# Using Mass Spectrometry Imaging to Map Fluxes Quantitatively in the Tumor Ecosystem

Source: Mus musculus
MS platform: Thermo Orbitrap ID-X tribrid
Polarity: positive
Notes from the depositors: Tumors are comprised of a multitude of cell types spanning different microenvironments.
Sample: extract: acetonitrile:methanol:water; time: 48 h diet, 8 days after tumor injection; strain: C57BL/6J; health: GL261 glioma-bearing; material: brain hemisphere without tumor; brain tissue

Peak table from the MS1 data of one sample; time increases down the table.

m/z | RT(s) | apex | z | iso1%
91.054 | 638 | 3.4e3 | - | -
137.071 | 640 | 4.6e4 | 1 | 6
137.070 | 640 | 6.6e3 | - | -
139.018 | 640 | 5.1e3 | - | -
86.096 | 640 | 2.8e3 | - | -
105.070 | 640 | 2.6e3 | - | -
102.128 | 642 | 4.4e4 | - | -
212.092 | 642 | 3.7e4 | - | -
100.112 | 642 | 1.4e4 | - | -
115.087 | 642 | 1.2e4 | - | -
121.086 | 642 | 1.0e4 | - | -
114.091 | 642 | 9.8e3 | - | -
130.050 | 642 | 8.0e3 | - | -
93.045 | 642 | 6.4e3 | - | -
123.080 | 642 | 5.0e3 | - | -
147.076 | 642 | 4.5e3 | - | -
126.055 | 642 | 4.1e3 | - | -
195.123 | 642 | 3.9e3 | - | -
770.809 | 642 | 3.5e3 | - | -
96.044 | 642 | 3.3e3 | - | -
284.197 | 642 | 3.2e3 | - | -
160.097 | 642 | 2.8e3 | - | -
239.149 | 642 | 2.7e3 | - | -
115.070 | 642 | 2.7e3 | - | -
107.060 | 642 | 2.5e3 | - | -
395.891 | 642 | 2.3e3 | - | -
232.165 | 642 | 2.3e3 | - | -
145.134 | 644 | 1.5e4 | - | -
188.070 | 644 | 6.2e3 | - | -
89.060 | 644 | 5.7e3 | - | -
148.060 | 644 | 4.6e3 | - | -
238.935 | 644 | 3.0e3 | - | -
74.060 | 644 | 2.6e3 | - | -
75.055 | 644 | 2.4e3 | - | -
137.060 | 646 | 7.6e3 | - | -
131.118 | 646 | 6.8e3 | - | -
241.155 | 646 | 5.0e3 | - | -
612.812 | 648 | 7.8e3 | - | -
104.107 | 648 | 6.1e3 | - | -
100.076 | 648 | 5.0e3 | - | -
